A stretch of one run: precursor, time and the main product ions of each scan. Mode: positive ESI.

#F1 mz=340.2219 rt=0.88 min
128.1058   9%
131.0017   5%
144.1010   4%
149.0099   4%
196.0932   7%
241.1539   27%
295.1655   7%
340.2217   100%

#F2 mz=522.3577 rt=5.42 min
124.9990   8%
148.0033   75%
149.0061   6%
150.0036   5%
184.0725   100%
185.0751   11%
361.2455   9%
397.2704   34%
398.2745   9%
486.2646   86%
487.2698   20%
488.2665   10%
504.2725   40%
505.2751   11%
506.2673   4%

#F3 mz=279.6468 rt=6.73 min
86.0963   24%
98.9846   12%
112.9911   9%
118.9182   9%
124.9984   54%
130.9997   18%
136.9314   25%
147.0459   14%
149.0109   10%
154.9432   24%
162.9486   20%
166.0641   14%
172.9501   9%
180.9547   20%
181.0204   22%
184.0711   100%
189.0438   10%
198.9667   21%
216.9765   15%
240.0991   18%

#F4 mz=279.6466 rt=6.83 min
104.1082   66%
125.0002   44%
133.0610   15%
136.9310   39%
139.0293   42%
149.0118   13%
154.9401   20%
162.9487   31%
163.0159   12%
166.0641   14%
172.9526   33%
180.9573   30%
181.0242   14%
184.0715   100%
198.9591   22%
216.9772   24%
228.9787   16%
240.0961   17%

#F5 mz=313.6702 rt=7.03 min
104.1077   29%
105.0333   15%
112.9922   12%
131.0016   26%
136.9323   11%
139.0278   14%
149.0113   22%
149.0588   22%
154.9428   13%
158.0393   7%
167.0422   9%
172.9538   14%
180.9560   24%
184.0723   100%
198.9663   12%
210.9652   8%
216.9787   18%
226.0183   8%
228.9791   21%
240.0312   7%
258.0406   10%
296.0589   7%

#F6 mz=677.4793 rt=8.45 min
184.0327   3%
184.0730   65%
185.0760   2%
549.5369   3%
677.4826   100%

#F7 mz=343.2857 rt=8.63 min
82.0643   4%
124.9990   24%
184.0729   100%
185.0723   5%
250.2521   5%
256.2599   5%
264.2674   67%
265.2702   13%

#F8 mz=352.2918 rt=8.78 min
82.0658   2%
86.0967   5%
96.0810   1%
124.9996   13%
184.0732   100%
185.0754   6%
236.2355   6%
237.2411   2%
256.2617   3%
264.2685   63%
265.2716   12%

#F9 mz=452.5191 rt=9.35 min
184.0742   4%
228.2670   3%
452.5207   100%

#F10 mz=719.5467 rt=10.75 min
121.1007   1%
123.1166   1%
124.9992   2%
184.0728   100%
185.0762   7%
186.0766   1%
267.2667   1%
337.2727   2%
338.2767   2%
339.2849   2%
577.5193   36%
578.5240   13%
579.5245   3%
716.5591   3%
717.5690   2%

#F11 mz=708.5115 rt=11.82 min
184.0732   20%
439.2000   10%
495.2670   50%
496.2708   16%
497.2677   4%
551.3290   100%
552.3317   35%
553.3330   6%
607.3917   86%
608.3960   40%
609.4012   6%
644.5890   9%
645.5987   4%
663.4536   81%
664.4564   47%
665.4638   10%
705.4667   5%
708.5161   7%

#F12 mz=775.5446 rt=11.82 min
120.9659   6%
145.9985   2%
164.0084   15%
184.0728   100%
185.0747   7%
307.3013   4%
387.2888   8%
388.2905   2%
392.2908   2%
445.2686   2%
463.2260   4%
611.5389   4%
633.5225   9%
634.5263   2%
635.5358   2%
651.5281   2%
731.4987   28%
732.5022   11%
733.5100   2%
772.5851   7%
773.5913   5%
775.5468   11%

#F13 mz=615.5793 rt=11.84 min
615.4615   2%
615.5802   100%

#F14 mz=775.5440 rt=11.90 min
120.9665   6%
125.0017   2%
135.1173   1%
145.9984   3%
146.9804   2%
164.0079   15%
184.0733   100%
185.0766   6%
186.0760   1%
307.2988   5%
387.2874   9%
445.2697   2%
463.2224   5%
611.5381   4%
633.5218   8%
634.5227   3%
731.4985   28%
732.5041   12%
733.5132   4%
772.5879   8%
773.5894   3%
775.5476   12%

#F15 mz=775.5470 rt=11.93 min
120.9651   8%
145.9974   3%
164.0083   18%
184.0732   100%
185.0768   7%
307.2994   7%
387.2892   9%
388.2943   3%
389.2998   2%
392.2905   2%
463.2262   6%
464.2250   2%
611.5382   4%
633.5212   10%
634.5266   3%
651.5269   2%
731.4995   30%
732.5037   12%
733.5056   3%
772.5877   9%
773.5935   6%
775.5450   14%

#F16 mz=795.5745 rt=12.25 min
86.0972   5%
95.0874   2%
146.9812   36%
164.0067   2%
184.0728   100%
185.0740   8%
465.2383   2%
589.5209   9%
590.5181   5%
608.5179   2%
611.5030   18%
612.5074   7%
732.5024   6%
733.5013   10%
735.4935   20%
736.4993   8%
737.5013   3%
757.5208   4%
791.5775   5%
792.5781   12%
793.5859   4%
795.5727   15%

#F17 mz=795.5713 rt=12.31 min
86.0974   4%
146.9813   32%
164.0086   3%
164.9912   2%
184.0726   100%
185.0751   4%
589.5195   12%
590.5189   3%
608.5078   2%
609.5086   2%
611.4997   18%
612.5055   6%
732.5024   7%
733.5037   9%
735.4941   22%
736.4998   10%
737.4980   3%
757.5159   5%
791.5720   5%
792.5763   12%
793.5833   4%
795.5716   19%

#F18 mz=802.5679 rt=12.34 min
120.9651   14%
145.9972   7%
146.9798   38%
164.0070   50%
184.0721   100%
293.2822   8%
307.2998   11%
489.2395   11%
619.4780   12%
623.5023   13%
637.5555   8%
659.5349   22%
743.4990   41%
744.5023   26%
745.4837   7%
745.5201   9%
747.4893   15%
757.5146   49%
758.5204   22%
799.4773   7%
800.5560   55%
802.5651   42%

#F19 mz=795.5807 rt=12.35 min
86.0960   3%
146.9813   40%
164.0073   3%
164.9904   2%
184.0728   100%
185.0785   5%
589.5188   9%
590.5228   4%
611.4996   19%
612.5048   7%
613.5105   3%
732.5012   9%
733.5039   9%
734.5099   3%
735.4956   20%
736.5023   9%
737.4989   3%
757.5153   4%
791.5783   5%
792.5793   11%
793.5850   3%
795.5765   14%

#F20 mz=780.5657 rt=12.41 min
93.0731   1%
146.9821   12%
162.9547   3%
184.0730   100%
185.0765   6%
307.2987   4%
387.2894   32%
388.2935   8%
392.2906   5%
575.5063   3%
597.4843   5%
598.4909   2%
599.4935   2%
637.5549   4%
638.5568   2%
705.4974   2%
719.4968   2%
721.4633   7%
722.4863   2%
723.4877   1%
777.5602   2%
778.5771   2%

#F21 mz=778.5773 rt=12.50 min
120.9657   4%
146.9816   12%
164.0074   9%
184.0726   100%
185.0726   5%
307.2988   4%
387.2885   25%
388.2907   8%
392.2917   5%
597.4844   6%
633.5197   3%
634.5272   5%
637.5613   4%
719.4836   3%
721.4672   9%
722.4613   3%
731.4973   6%
732.5040   15%
733.5092   5%
774.5414   3%
775.5457   12%
776.5472   8%

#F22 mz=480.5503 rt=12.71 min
228.2711   3%
480.5501   100%

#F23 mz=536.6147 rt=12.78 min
270.3116   6%
282.2832   7%
285.2926   5%
492.5528   13%
534.5588   12%
536.6145   100%

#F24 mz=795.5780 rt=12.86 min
86.0966   3%
146.9813   33%
164.0070   2%
184.0726   100%
185.0754   6%
279.2687   2%
589.5187   9%
590.5204   3%
611.5007   16%
612.5063   6%
613.5132   3%
732.5009   10%
733.5050   18%
734.5143   2%
735.4944   17%
736.5012   7%
737.5103   2%
757.5140   2%
791.5750   6%
792.5797   14%
793.5806   5%
795.5735   15%

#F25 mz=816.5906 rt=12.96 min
86.0976   7%
133.0985   4%
146.9814   62%
184.0726   76%
185.0735   6%
186.0753   5%
611.5466   17%
612.5464   7%
631.5201   4%
633.5273   28%
634.5272   12%
637.5168   9%
752.5533   9%
755.4974   5%
756.5050   5%
757.5142   100%
758.5185   56%
759.5210   11%
761.5103   8%
814.5441   11%
815.0428   6%
816.5923   98%

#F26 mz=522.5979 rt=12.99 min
184.0727   18%
270.2853   3%
270.3177   6%
519.3512   2%
519.5648   2%
520.5805   34%
522.5960   100%

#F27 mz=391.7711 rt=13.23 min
86.0979   8%
104.1068   13%
125.0003   7%
136.9309   2%
154.9413   3%
162.9461   4%
172.9525   2%
180.9569   4%
184.0728   12%
198.9679   7%
210.9669   2%
216.9783   6%
270.1643   2%
319.1950   32%
320.1966   5%
337.2047   100%
338.2088   23%
339.2188   4%
341.1816   3%
355.2155   11%
356.2165   2%
391.7714   2%

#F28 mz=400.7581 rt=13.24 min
86.0967   33%
104.1080   12%
124.9997   35%
155.0004   12%
163.0158   16%
174.9893   13%
181.0238   11%
184.0729   100%
185.0098   12%
189.0057   25%
191.0017   10%
203.0210   13%
319.1933   16%
321.2121   18%
331.2155   20%
334.1671   10%
335.1639   21%
337.2040   55%
338.2079   14%
339.2209   69%
340.2228   15%
357.2328   20%

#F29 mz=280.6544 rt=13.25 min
86.0974   42%
104.1086   28%
112.9899   13%
118.9221   16%
124.9978   36%
136.9322   33%
139.0308   23%
149.0074   10%
154.9412   32%
156.8915   10%
162.9461   15%
166.0583   23%
172.9490   12%
180.9580   16%
181.0238   11%
184.0727   100%
190.8733   14%
190.9659   16%
198.9688   26%
210.9236   10%
216.9785   23%
240.1005   37%

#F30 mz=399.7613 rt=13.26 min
86.0977   31%
104.1080   13%
125.0007   34%
163.0137   17%
184.0727   75%
252.9554   16%
256.0026   13%
312.0287   14%
313.2027   14%
319.1947   22%
321.2094   24%
331.1401   12%
331.2166   16%
333.1514   33%
335.1649   100%
336.1664   17%
337.2046   75%
338.2093   25%
339.2197   90%
340.2250   14%
351.1624   19%
357.2316   24%

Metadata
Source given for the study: food metagenome
MS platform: maXis
Setting: solid material, frozen
Material: Lamb_chop_loin_shoulder_raw
Method: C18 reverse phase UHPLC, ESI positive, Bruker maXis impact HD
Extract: ethanol-water (19:1)
Dataset: GFOP - Food - Beverage - Data set 1
Accession: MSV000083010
